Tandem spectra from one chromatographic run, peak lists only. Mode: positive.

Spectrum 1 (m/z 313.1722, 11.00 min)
- 70-100%: 282.0546
- 30-70%: 254.0562 300.0623
- 0-10%: 81.0706 121.0284 134.0750 159.0795 171.0345 171.0804 191.0662 215.0703 217.0803 226.0620 227.1649 255.0602 257.0435 270.0429 271.0624 283.0579 285.0604 301.0658

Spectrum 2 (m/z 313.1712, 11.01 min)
- 70-100%: 282.0495
- 30-70%: 254.0570 300.0633
- 0-10%: 83.0841 109.1012 129.0798 136.0143 159.0767 191.0676 199.2120 230.0907 232.1025 271.0698 271.1342 282.1586 283.0495 299.0554

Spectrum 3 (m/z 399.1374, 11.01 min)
- 70-100%: 135.0439
- 10-30%: 136.0488 195.0654 369.1262
- 0-10%: 136.0984 151.0903 159.1241 181.0916 219.0973 249.1113 369.1791 370.1433 370.1800

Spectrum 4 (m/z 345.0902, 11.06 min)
- 70-100%: 312.0616 330.0724
- 10-30%: 284.0783 313.0838 331.0718
- 0-10%: 168.0068 177.0594 189.0600 193.1385 197.0473 205.0413 229.0955 230.1232 285.0712 286.0815 286.8426 301.0600 317.1839 329.0661 332.1266

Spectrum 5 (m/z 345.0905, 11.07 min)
- 70-100%: 312.0634 330.0728
- 10-30%: 284.0669 313.0632 331.0760
- 0-10%: 150.0578 197.0434 285.0727 301.0601 315.0535 329.0695 332.0828

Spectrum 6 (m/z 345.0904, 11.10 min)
- 70-100%: 312.0633 330.0730
- 30-70%: 284.0691
- 10-30%: 313.0668 331.0770
- 0-10%: 285.0692 314.0652 315.0492 329.0671 332.0790

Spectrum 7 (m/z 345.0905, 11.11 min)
- 70-100%: 312.0627 330.0740
- 30-70%: 284.0686
- 10-30%: 313.0669 331.0778
- 0-10%: 148.0553 285.0701 314.0665 315.0512 329.0661 332.0836

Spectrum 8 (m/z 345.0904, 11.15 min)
- 70-100%: 312.0630 330.0733
- 30-70%: 284.0676
- 10-30%: 313.0666 331.0772
- 0-10%: 285.0683 315.0475 329.0670 332.0795

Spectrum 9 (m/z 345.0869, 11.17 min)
- 70-100%: 312.0630 330.0736
- 30-70%: 284.0686
- 10-30%: 313.0671 331.0770
- 0-10%: 285.0735 314.0704 315.0510 329.0652 332.0782

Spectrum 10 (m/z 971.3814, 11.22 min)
- 70-100%: 325.0920 359.1104
- 10-30%: 147.0663 163.0361 326.0961 341.1026 360.1215 465.2199 483.2387 484.2432
- 0-10%: 181.0448 309.0894 327.0960 342.1075 355.1152 359.2383 361.1157 363.0817 403.0988 471.1371 501.2513 505.1654

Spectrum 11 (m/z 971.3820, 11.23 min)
- 70-100%: 325.0918 359.1114
- 30-70%: 163.0369
- 10-30%: 341.1026 360.1179 465.2250 483.2439
- 0-10%: 147.0686 181.0503 326.0887 361.1243 371.1171 373.1340 466.2445 471.1518 484.2389 484.2848 485.2454 487.1626 501.2533 505.2241 611.2912

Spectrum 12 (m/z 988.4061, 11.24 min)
- 70-100%: 325.0885 359.1113
- 10-30%: 163.0457 326.0957 360.1179 465.2200 483.2333
- 0-10%: 465.2800 466.2560 471.1525 484.2354 501.2784 506.1855 615.5377 665.1859 752.1664 825.2964

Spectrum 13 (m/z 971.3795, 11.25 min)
- 70-100%: 325.0920 359.1131
- 30-70%: 163.0379
- 10-30%: 326.0935 341.1013 360.1162 483.2331
- 0-10%: 129.0528 147.0667 164.0403 309.1000 342.1007 427.1848 465.2285 466.2325 471.1618 484.2373 485.2556 501.2496 505.1884 593.3182 629.2939

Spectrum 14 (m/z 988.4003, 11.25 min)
- 70-100%: 359.1121
- 30-70%: 325.0923
- 10-30%: 163.0402 341.1033 360.1153 483.2356 484.2503
- 0-10%: 147.0608 309.1017 326.0936 326.1307 359.3170 361.1139 373.1202 465.2205 471.1602 487.1481 501.2348 505.1676 611.2982 682.2431 825.3054

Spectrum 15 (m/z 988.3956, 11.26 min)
- 70-100%: 325.0919 359.1125
- 10-30%: 163.0402 360.1097 465.2874 471.1581 483.2369 484.2395
- 0-10%: 147.0602 326.1114 327.1385 341.1086 373.1558 389.1203 401.1497 466.2225 499.2657 501.2429 502.2538 629.2950 683.1789 825.3239

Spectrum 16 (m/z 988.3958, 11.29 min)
- 70-100%: 325.0921 359.1153
- 30-70%: 360.1194
- 10-30%: 163.0420 309.0913 326.0917 341.1035 465.2375 471.1440 483.2445
- 0-10%: 326.1471 327.1208 340.9840 373.1214 427.1802 483.3298 484.2671 484.3531 501.2505 502.2464 505.2738

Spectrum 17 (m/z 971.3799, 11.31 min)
- 70-100%: 325.0905 359.1138
- 30-70%: 163.0376
- 10-30%: 326.0938 341.1033 360.1127 465.2286 483.2330 484.2410
- 0-10%: 129.0535 147.0663 164.0447 309.1000 327.1287 342.1080 371.1190 373.1227 466.2411 471.1478 505.1680 629.2924 665.1808

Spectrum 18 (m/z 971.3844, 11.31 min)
- 70-100%: 325.0920 359.1119
- 30-70%: 163.0378 360.1139
- 10-30%: 326.1017 341.0980 465.2287 483.2396
- 0-10%: 147.0639 181.0509 309.0977 327.1011 342.1064 359.2773 361.1144 371.1126 373.1322 466.2243 471.1521 484.2387 502.2586 505.1719

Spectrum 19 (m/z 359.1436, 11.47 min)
- 70-100%: 341.1402
- 10-30%: 231.0609 244.0686 255.0650 271.0924 305.1186 313.1433 323.1299 342.1446 343.1528 359.1447
- 0-10%: 71.0523 83.0130 245.0833 256.0695 260.0597 277.1170 283.0952 295.1302 295.1753 299.1323 324.1258

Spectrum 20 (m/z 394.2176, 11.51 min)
- 70-100%: 109.1011
- 10-30%: 67.0534 215.1022
- 0-10%: 69.0702 81.0679 85.0646 107.0843 110.1060 121.0988 133.0974 135.0805 173.1613 207.0585 209.0839 216.1057 231.1048 243.1084 244.1204 281.1752 299.1617 299.2150 375.1950

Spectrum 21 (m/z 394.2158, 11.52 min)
- 70-100%: 109.1008
- 10-30%: 110.1048 215.1076 299.1654
- 0-10%: 67.0550 81.0676 123.1125 179.0815 191.0694 197.0977 216.1107 217.0799 221.1283 229.0974 231.1026 233.1063 243.1015 243.1418 253.1548 263.1709 283.1313 317.1730

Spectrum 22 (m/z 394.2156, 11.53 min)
- 70-100%: 109.1014
- 10-30%: 110.1042 215.1060
- 0-10%: 67.0585 69.0715 121.1027 197.0957 209.0779 211.0913 213.0850 217.1039 231.0981 243.0976 244.1050 281.1516 299.1575 359.1871 359.2347

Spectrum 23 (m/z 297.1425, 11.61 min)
- 70-100%: 253.1241
- 30-70%: 255.1381
- 10-30%: 207.1099 209.0981 226.0997 235.1107 237.1261 239.1109 254.1245 261.1320 279.1408
- 0-10%: 211.0884 220.0885 225.0854 227.1010 235.1644 236.1259 237.0815 238.1023 249.1312 251.1338 280.1418

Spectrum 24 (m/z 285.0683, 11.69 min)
- 70-100%: 270.0546
- 30-70%: 242.0580
- 10-30%: 71.1025 133.0632 137.0864 138.0576 167.0438 181.1069 243.0724 271.0619

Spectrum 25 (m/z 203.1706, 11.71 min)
- 70-100%: 105.0689
- 30-70%: 119.0858 133.0992
- 10-30%: 67.0544 69.0674 77.0387 81.0684 91.0549 93.0701 95.0843 106.0728 107.0867 109.1017 117.0670 121.0988 145.1004 147.1159
- 0-10%: 79.0571 82.0739 131.0851 160.1241 173.1291

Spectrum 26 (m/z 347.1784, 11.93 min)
- 70-100%: 329.1742
- 30-70%: 189.0542 207.0653 231.0946 243.1021 311.1605 330.1797
- 10-30%: 71.0511 99.0779 109.1008 127.1125 187.0688 203.0750 208.0629 221.0834 229.1194 241.1569 249.1091 255.1008 259.1303 283.1702 285.1850

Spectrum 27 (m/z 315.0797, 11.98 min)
- 70-100%: 300.0631
- 30-70%: 315.0840
- 10-30%: 168.0029 301.0652
- 0-10%: 140.0028 157.0765 235.1438 302.0717 302.1127

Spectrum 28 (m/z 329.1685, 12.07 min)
- 70-100%: 255.1008
- 30-70%: 95.0829 159.1162 227.1007 283.1697 311.1595
- 10-30%: 81.0718 109.1010 131.0438 131.0879 137.0588 201.0544 203.0660 205.1206 207.0692 213.0897 215.0669 221.0833 227.0702 229.0900 256.1015 312.1626

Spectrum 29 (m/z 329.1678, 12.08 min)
- 70-100%: 255.1016
- 30-70%: 109.1009 203.0690 227.1041 283.1682 311.1647
- 10-30%: 81.0698 95.0848 117.0702 131.0480 133.1001 137.0594 159.1172 187.0738 199.1079 205.1207 207.0674 213.0778 215.0668 256.1051 273.1133 312.1642

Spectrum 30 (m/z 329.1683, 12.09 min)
- 70-100%: 255.1027
- 30-70%: 227.1077 311.1628
- 10-30%: 69.0700 95.0862 109.1013 117.0691 131.0867 137.0599 159.1158 189.0546 199.1098 203.0708 205.1189 215.0698 227.0706 256.1047 273.1109 283.1755
- 0-10%: 81.0716 213.0560 221.0780

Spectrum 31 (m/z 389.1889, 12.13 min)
- 70-100%: 255.1028 311.1635
- 30-70%: 109.1013 189.0554 207.0669 215.0690 221.0801
- 10-30%: 69.0692 81.0686 95.0859 201.0552 203.0676 227.1105 229.0877 229.1200 233.0787 243.0972 256.1066 273.1136 283.1701 312.1716 329.1750

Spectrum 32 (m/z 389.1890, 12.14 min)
- 70-100%: 255.1015 311.1613
- 30-70%: 109.1010 189.0541 207.0625
- 10-30%: 95.0854 201.0566 203.0700 215.0683 217.0875 221.0816 227.1052 229.0850 231.0627 235.0996 241.1115 243.0964 256.1052 273.1136 283.1694 312.1679 329.1767

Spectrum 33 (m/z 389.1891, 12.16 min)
- 70-100%: 255.1022 311.1638
- 30-70%: 109.1009 207.0675 273.1111 329.1771
- 10-30%: 69.0690 81.0701 95.0853 189.0541 203.0754 215.0716 219.0595 221.0773 227.0647 227.1057 229.1147 241.1225 245.0787 256.1048 283.1708 312.1671

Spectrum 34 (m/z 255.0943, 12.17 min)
- 70-100%: 184.0883 212.0821
- 30-70%: 169.0623 171.1140 199.1176
- 10-30%: 81.0649 109.1000 123.1204 143.0826 159.1242 165.0734 166.0801 181.1060 183.0884 185.0549 198.0858 213.0622 235.0966

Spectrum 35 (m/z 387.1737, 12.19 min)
- 70-100%: 255.1009
- 30-70%: 109.1016 207.0681 227.1027 311.1644
- 10-30%: 81.0757 95.0851 189.0565 203.0704 215.0714 217.0835 221.0850 229.1256 241.1175 245.0795 255.1768 267.0957 273.1136 283.1669 309.1479 312.1636 329.1672

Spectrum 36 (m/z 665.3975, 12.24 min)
- 70-100%: 315.1948
- 30-70%: 191.0701 233.1202 333.2049
- 10-30%: 192.0715 203.0700 205.0877 219.1023 234.1185 259.1349 316.2006 334.2073
- 0-10%: 111.1180 123.1138 206.0872 215.0999 217.0832 221.0846 231.1107 232.1237 245.1129 317.2031

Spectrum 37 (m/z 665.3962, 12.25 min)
- 70-100%: 315.1982
- 30-70%: 191.0698 203.0730 205.0854 233.1164 316.1991 333.2086
- 10-30%: 192.0719 219.0987 221.0816 259.1341 334.2112
- 0-10%: 69.0732 111.1181 123.1171 125.1359 206.0991 231.1020 245.1158 317.1937 398.8039 465.5174

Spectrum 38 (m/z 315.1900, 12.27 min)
- 70-100%: 300.0629
- 30-70%: 191.0710
- 10-30%: 69.0706 145.0670 147.0765 159.0838 187.1049 189.0520 203.0731 205.0871 217.0839 231.1046 301.0652
- 0-10%: 144.0563 161.0963 173.0609 185.0945 227.1095 241.1176 245.1295 273.1600 297.1811

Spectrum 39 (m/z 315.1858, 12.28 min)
- 70-100%: 300.0615
- 10-30%: 69.0700 147.0793 159.0783 191.0699 301.0674
- 0-10%: 119.0912 143.0872 145.0620 158.0872 168.0066 173.0536 173.0913 189.0526 201.1198 203.0725 204.0814 205.0810 213.1265 217.0927 231.1009 274.1809

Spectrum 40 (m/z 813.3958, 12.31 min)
- 70-100%: 329.1750
- 10-30%: 207.0651 273.1118 330.1802 347.1859 389.1938
- 0-10%: 109.1009 219.0651 221.0783 233.0820 235.0968 274.1183 311.1642 313.1872 331.1889 347.2445 348.2041 390.2094 390.2653

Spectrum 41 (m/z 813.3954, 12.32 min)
- 70-100%: 329.1742
- 10-30%: 207.0651 273.1105 330.1754 347.1845 389.1951
- 0-10%: 109.1030 208.0686 219.0631 221.0787 233.0825 235.0952 245.0849 274.1157 311.1635 331.1822 348.1949 390.1994

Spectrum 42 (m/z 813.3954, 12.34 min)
- 70-100%: 329.1747
- 10-30%: 207.0664 273.1114 330.1797 347.1869 389.1950
- 0-10%: 95.0843 109.1015 219.0612 221.0801 233.0800 235.0960 274.1151 285.1836 311.1624 348.1909 390.2011

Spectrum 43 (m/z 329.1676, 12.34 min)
- 70-100%: 255.1020
- 30-70%: 311.1634
- 10-30%: 81.0703 109.0997 189.0559 199.1137 201.0531 203.0700 215.0715 227.1051 245.0811 256.1088
- 0-10%: 95.0849 187.0772 213.0562 221.0818 229.0854 229.1181 233.0838 269.1172 273.1064 312.1703

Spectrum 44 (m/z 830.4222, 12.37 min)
- 70-100%: 329.1763
- 30-70%: 347.1831 389.1952
- 10-30%: 207.0664 273.1158 330.1807 390.1975 424.2339
- 0-10%: 109.1004 223.0601 233.0832 235.0941 274.1130 279.0855 327.1684 329.2804 345.1707 348.1896 391.2042 407.2067 425.2342 590.8033

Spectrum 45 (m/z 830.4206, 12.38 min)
- 70-100%: 329.1756
- 30-70%: 347.1848 389.1929
- 10-30%: 207.0666 273.1136 330.1812 390.2058 424.2249
- 0-10%: 223.0660 311.1653 328.1676 331.1759 345.1656 346.1769 348.1898 391.1967 407.2057 422.2211 424.2957 425.2307 476.1157 806.5259

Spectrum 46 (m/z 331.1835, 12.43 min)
- 70-100%: 177.0556
- 30-70%: 81.0699 145.0275
- 10-30%: 95.0858 137.1322 178.0572 255.1007
- 0-10%: 69.0692 82.0727 96.0907 109.0998 117.0336 146.0342 149.0565 189.0509 195.0616 227.1054 228.1156 247.0972 256.1081 311.1644 312.1746

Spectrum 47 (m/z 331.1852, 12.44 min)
- 70-100%: 177.0554
- 30-70%: 81.0697 145.0274
- 10-30%: 95.0855 178.0588
- 0-10%: 67.0544 69.0688 79.0530 82.0714 89.0376 96.0902 107.0845 109.1006 117.0303 137.1327 146.0277 149.0591 189.0530 227.1031 255.1011 256.1046 311.1612

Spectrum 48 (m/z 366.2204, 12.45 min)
- 70-100%: 177.0545
- 10-30%: 81.0696 137.1322 178.0556
- 0-10%: 69.0835 83.0916 95.0841 145.0269 147.1300 179.0488 195.0631 207.0649 312.1847

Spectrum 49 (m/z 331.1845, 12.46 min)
- 70-100%: 177.0547
- 30-70%: 81.0696 145.0284
- 10-30%: 95.0853 178.0561
- 0-10%: 67.0531 69.0690 79.0542 82.0720 96.0895 109.1009 117.0325 137.1329 146.0335 149.0595 207.0650 255.1006 256.1082 311.1648

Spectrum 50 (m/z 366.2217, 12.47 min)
- 70-100%: 177.0569
- 10-30%: 81.0689 137.1337 178.0615
- 0-10%: 95.0849 125.0947 138.1324 195.0684

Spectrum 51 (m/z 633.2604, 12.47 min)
- 70-100%: 633.2651
- 30-70%: 491.1385
- 10-30%: 492.1345 615.2505
- 0-10%: 161.0614 261.0660 331.0828 489.1312 493.1471 503.2055 505.1334 533.2335 615.3290 616.2477 616.3245 617.2632

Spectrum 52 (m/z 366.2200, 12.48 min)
- 70-100%: 177.0549
- 30-70%: 81.0693
- 10-30%: 95.0862 137.1305 178.0573
- 0-10%: 109.1010 145.0362 195.0626 203.0884 247.1102 257.0978

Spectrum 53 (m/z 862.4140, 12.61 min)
- 70-100%: 207.0651 363.1827 440.2331
- 30-70%: 269.1173 287.1263 305.1397 345.1674
- 10-30%: 97.0648 231.1353 245.0854 273.1194 288.1324 309.1517 327.1661 327.2205 329.1773 346.1763 364.1790 389.1930 423.1973 423.2437 441.2278

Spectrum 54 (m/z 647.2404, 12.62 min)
- 70-100%: 647.2492
- 30-70%: 629.2275
- 10-30%: 487.1033 488.1093 505.1018 611.2349 629.3150 630.2484
- 0-10%: 121.0431 206.0949 287.1352 444.0367 489.0924 489.2944 506.1154 518.1356 612.2118 630.3793 631.3058

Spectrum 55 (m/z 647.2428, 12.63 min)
- 70-100%: 647.2454
- 30-70%: 629.2363
- 10-30%: 487.1075 505.1165 611.2212 630.2404
- 0-10%: 301.1183 313.1313 488.1356 506.1256 535.1331 612.2236 613.6683 629.5514 630.3414 631.2419 645.3414

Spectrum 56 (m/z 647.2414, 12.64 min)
- 70-100%: 629.2440
- 30-70%: 487.1069 488.0988 505.1115 630.2393
- 10-30%: 489.1411 507.1391 517.1132 529.1356 611.2256 612.2368 629.5013 631.2237
- 0-10%: 502.1458 506.1122 509.2652 535.1230 536.1207 611.3387 628.3184

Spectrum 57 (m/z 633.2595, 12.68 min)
- 70-100%: 491.1358
- 30-70%: 615.2798
- 10-30%: 324.0922 492.1270 533.1935 558.7206

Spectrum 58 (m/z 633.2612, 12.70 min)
- 70-100%: 491.1300
- 30-70%: 492.1346
- 10-30%: 105.0786 153.1481 233.1679 320.2154 476.1256 521.1500 521.2615 599.3711 615.2852 615.4888 616.2482

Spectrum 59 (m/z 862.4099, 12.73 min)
- 70-100%: 329.1747
- 30-70%: 287.1281 389.1979 440.2265
- 10-30%: 97.0659 207.0637 269.1168 273.1125 288.1310 305.1420 327.1582 330.1800 345.1704 390.1962 441.2300
- 0-10%: 109.1010 247.0983 274.1106 277.1050 291.1239 405.1846 406.2156

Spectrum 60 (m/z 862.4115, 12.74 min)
- 70-100%: 329.1754
- 30-70%: 273.1110 287.1280 389.1960 440.2273
- 10-30%: 97.0644 207.0674 269.1152 288.1333 305.1387 327.1604 330.1780 345.1683 390.2002 441.2336
- 0-10%: 109.1010 270.1170 274.1157 277.1072 291.1248 405.1891 406.2196

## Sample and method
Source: Eremophila subteretifolia
Acquired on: micrOTOF-Q II
This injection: material: leaf extract; phylogenetic clade: h14; setting: southwestern temperate
Dataset: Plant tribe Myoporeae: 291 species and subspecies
